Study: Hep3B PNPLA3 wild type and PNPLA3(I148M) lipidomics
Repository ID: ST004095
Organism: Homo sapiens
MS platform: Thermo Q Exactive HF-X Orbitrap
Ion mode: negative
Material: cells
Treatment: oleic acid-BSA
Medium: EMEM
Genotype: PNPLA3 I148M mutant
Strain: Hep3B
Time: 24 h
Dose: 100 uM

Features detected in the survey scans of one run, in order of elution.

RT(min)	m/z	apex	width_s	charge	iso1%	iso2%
12.00	214.381	1.5e5	25	-	-	-
12.00	896.496	1.4e5	9	-	-	-
12.00	462.322	5.7e4	8	-	-	-
12.00	511.473	5.5e4	7	-	-	-
12.00	1496.067	4.7e4	3	-	-	-
12.02	884.565	3.0e5	23	-	-	-
12.02	794.571	1.3e5	25	-	-	-
12.02	903.517	7.9e4	7	-	-	-
12.02	761.551	6.7e4	8	-	-	-
12.02	312.172	6.6e4	6	-	-	-
12.02	397.369	5.7e4	39	-	-	-
12.03	766.155	8.0e4	8	-	-	-
12.03	964.486	5.6e4	4	-	-	-
12.03	772.763	5.4e4	8	-	-	-
12.03	1551.115	5.3e4	9	-	-	-
12.03	760.390	5.1e4	5	-	-	-
12.05	796.511	2.7e5	10	1	60	-
12.05	481.332	1.6e5	17	-	-	-
12.05	481.463	1.2e5	32	-	-	-
12.05	897.502	7.3e4	6	-	-	-
12.05	474.286	6.1e4	11	-	-	-
12.05	946.534	5.3e4	9	-	-	-
12.05	743.635	4.6e4	12	-	-	-
12.06	825.633	2.4e5	10	-	-	-
12.06	669.551	1.4e5	9	-	-	-
12.06	748.614	7.7e4	25	-	-	-
12.07	757.647	3.6e5	9	1	55	16
12.07	836.583	3.5e5	18	1	59	-
12.07	736.551	1.9e5	17	-	-	-
12.07	848.544	1.6e5	10	-	-	-
12.07	728.601	7.6e4	4	-	-	-
12.07	864.501	7.5e4	4	-	-	-
12.07	221.154	7.0e4	31	-	-	-
12.07	302.828	6.0e4	29	-	-	-
12.09	861.550	1.8e5	8	-	-	-
12.09	888.498	1.2e5	7	-	-	-
12.09	1120.022	9.8e4	4	-	-	-
12.09	757.558	8.0e4	17	-	-	-
12.09	650.812	7.5e4	5	-	-	-
12.09	584.545	5.8e4	4	-	-	-
12.09	681.615	5.5e4	9	-	-	-
12.09	866.508	4.5e4	10	-	-	-
12.09	482.466	4.2e4	33	-	-	-
12.10	668.548	3.4e5	9	-	-	-
12.10	582.255	1.4e5	7	1	43	-
12.10	582.778	1.3e5	5	1	47	-
12.10	608.507	1.0e5	6	-	-	-
12.10	1275.794	9.1e4	10	-	-	-
12.10	313.238	6.1e4	42	-	-	-
12.10	868.598	5.0e4	16	-	-	-
12.12	425.400	1.6e5	39	-	-	-
12.12	934.648	1.6e5	7	1	55	-
12.12	586.629	1.3e5	5	-	-	-
12.12	578.434	1.3e5	6	-	-	-
12.12	241.996	9.6e4	23	-	-	-
12.12	737.678	9.1e4	11	1	55	-
12.12	650.197	7.9e4	7	-	-	-
12.12	645.690	7.6e4	7	-	-	-
12.12	621.521	7.5e4	6	-	-	-
12.12	655.361	6.6e4	3	-	-	-
12.12	816.509	6.4e4	4	-	-	-
12.12	482.336	6.3e4	22	-	-	-
12.12	626.537	5.9e4	5	-	-	-
12.12	816.520	4.9e4	4	-	-	-
12.12	329.233	4.1e4	18	-	-	-
12.12	211.097	4.1e4	24	-	-	-
12.13	696.488	2.3e5	8	1	53	-
12.13	846.528	1.3e5	10	-	-	-
12.13	939.597	9.9e4	8	-	-	-
12.13	882.482	7.7e4	9	-	-	-
12.13	737.552	6.9e4	18	-	-	-
12.13	859.589	6.4e4	14	-	-	-
12.13	749.572	5.6e4	10	-	-	-
12.13	277.145	4.1e4	11	-	-	-
12.15	800.546	2.9e5	18	1	53	-
12.15	570.510	1.8e5	5	1	39	-
12.15	760.550	1.4e5	31	-	-	-
12.15	1122.715	1.2e5	7	1	63	-
12.15	638.498	7.2e4	8	-	-	-
12.15	934.584	5.8e4	9	-	-	-
12.15	312.172	5.5e4	5	-	-	-
12.15	215.092	4.4e4	9	-	-	-
12.15	326.187	4.1e4	16	-	-	-
12.15	265.148	3.9e4	10	-	-	-
12.16	862.558	2.5e5	11	1	74	-
12.16	735.519	8.0e4	7	-	-	-
12.16	294.982	4.1e4	9	-	-	-
12.18	407.169	6.2e4	30	-	-	-
12.18	271.228	4.1e4	12	-	-	-
12.19	794.633	3.6e5	39	-	-	-
12.19	902.514	1.9e5	12	1	50	-
12.19	967.553	9.4e4	6	-	-	-
12.19	897.503	6.6e4	9	-	-	-
12.19	239.092	6.3e4	26	-	-	-
12.19	725.513	5.7e4	8	-	-	-
12.19	930.623	5.5e4	14	-	-	-
12.19	269.212	4.9e4	14	-	-	-
12.19	841.627	4.1e4	13	-	-	-
12.20	880.532	1.7e5	9	1	57	-
12.20	970.501	9.9e4	11	1	40	-
12.20	964.485	5.9e4	11	1	65	-
12.20	926.532	4.6e4	7	-	-	-
12.20	782.496	4.2e4	8	-	-	-
12.20	229.144	4.0e4	10	-	-	-
12.20	486.997	3.9e4	12	-	-	-
12.22	248.973	2.6e5	58	-	-	-
12.22	249.978	1.1e5	54	-	-	-
12.22	384.935	8.0e4	12	-	-	-
12.22	495.478	7.6e4	46	-	-	-
12.22	850.500	4.7e4	11	-	-	-
12.22	1038.489	4.7e4	9	-	-	-
12.22	297.243	4.5e4	17	-	-	-
12.23	763.602	1.8e5	17	1	36	-
12.23	770.575	7.4e4	15	-	-	-
12.23	280.983	7.1e4	24	-	-	-
12.23	304.914	4.7e4	13	-	-	-
12.23	1032.472	4.0e4	10	-	-	-
12.23	228.905	3.9e4	9	-	-	-
12.25	826.636	1.6e5	12	1	22	-
12.25	212.910	5.9e4	15	-	-	-
12.25	903.606	5.0e4	4	-	-	-
12.25	774.638	4.4e4	11	-	-	-
12.25	595.325	3.8e4	11	-	-	-
12.26	299.919	1.4e5	14	-	-	-
12.26	795.635	1.1e5	44	-	-	-
12.26	661.481	9.1e4	13	1	40	-
12.26	242.176	3.8e4	21	-	-	-
12.28	761.517	1.9e5	9	-	-	-
12.28	1233.784	4.5e4	6	1	90	-
12.28	236.930	4.3e4	27	-	-	-
12.29	226.978	2.8e5	12	-	-	-
12.29	485.000	6.7e4	45	1	28	-
12.29	316.948	5.6e4	13	-	-	-
12.29	990.566	3.8e4	14	1	83	-
12.31	799.550	6.8e4	7	-	-	-
12.31	310.931	5.9e4	21	-	-	-
12.31	232.986	5.5e4	15	-	-	-
12.31	964.550	4.6e4	7	-	-	-
12.32	212.979	2.5e5	63	-	-	-
12.32	864.574	1.4e5	6	-	-	-
12.32	329.032	1.2e5	18	-	-	-
12.32	690.508	1.2e5	7	1	28	-
12.32	1064.659	5.9e4	6	-	-	-
12.32	233.930	5.3e4	13	-	-	-
12.32	359.071	4.8e4	15	-	-	-
12.34	242.943	1.9e5	34	-	-	-
12.34	244.985	1.4e5	57	-	-	-
12.34	271.016	1.2e5	12	-	-	-
12.34	698.514	9.3e4	10	1	59	-
12.34	300.096	8.3e4	22	-	-	-
12.34	264.934	5.4e4	13	-	-	-
12.35	235.926	3.0e5	66	-	-	-
12.35	827.565	1.1e5	5	-	-	-
12.35	755.485	5.9e4	9	1	58	-
12.37	467.447	1.6e5	14	-	-	-
12.37	724.529	7.8e4	5	-	-	-
12.38	812.582	3.5e5	8	-	-	-
12.38	689.504	2.0e5	10	-	-	-
12.38	214.135	1.6e5	61	-	-	-
12.38	562.520	1.6e5	6	-	-	-
12.38	948.594	1.3e5	4	-	-	-
12.38	788.580	1.1e5	5	-	-	-
12.38	226.966	7.5e4	21	-	-	-
12.38	1207.768	7.2e4	4	-	-	-
12.40	762.566	3.8e5	8	-	-	-
12.40	946.581	1.1e5	4	-	-	-
12.41	914.535	2.3e5	3	-	-	-
12.43	1509.157	2.9e5	3	-	-	-
12.43	940.551	2.1e5	3	-	-	-
12.44	784.927	3.2e5	4	-	-	-
12.44	1640.183	2.7e5	3	-	-	-
12.46	1606.126	2.5e5	4	1	102	-
12.48	1535.173	3.1e5	6	1	116	-
12.48	715.518	2.8e5	11	-	-	-
12.50	918.555	3.7e5	10	-	-	-
12.51	1526.112	2.6e5	10	-	-	-
12.53	201.400	3.2e5	13	-	-	-
12.57	802.562	3.4e5	16	-	-	-
12.63	837.656	3.6e5	4	-	-	-
12.63	302.833	3.0e5	12	-	-	-
12.64	937.610	3.2e5	4	-	-	-
12.66	802.616	3.3e5	12	-	-	-
12.67	944.571	2.7e5	8	-	-	-
12.67	207.904	2.6e5	9	-	-	-
12.69	207.899	3.0e5	15	-	-	-
12.69	786.526	2.7e5	12	-	-	-
12.69	1617.063	2.4e5	7	-	-	-
12.70	848.587	2.4e5	9	-	-	-
12.71	748.528	3.4e5	10	-	-	-
12.71	716.177	3.1e5	9	-	-	-
12.71	846.480	2.5e5	5	-	-	-
12.74	813.546	3.8e5	17	-	-	-
12.76	888.576	3.0e5	11	-	-	-
12.77	235.926	2.5e5	16	-	-	-
12.79	1597.122	3.1e5	10	-	-	-
12.79	806.539	2.6e5	7	-	-	-
12.79	1096.857	2.4e5	5	-	-	-
12.82	302.827	2.6e5	31	-	-	-
12.84	582.529	2.8e5	14	-	-	-
12.87	826.501	3.5e5	9	-	-	-
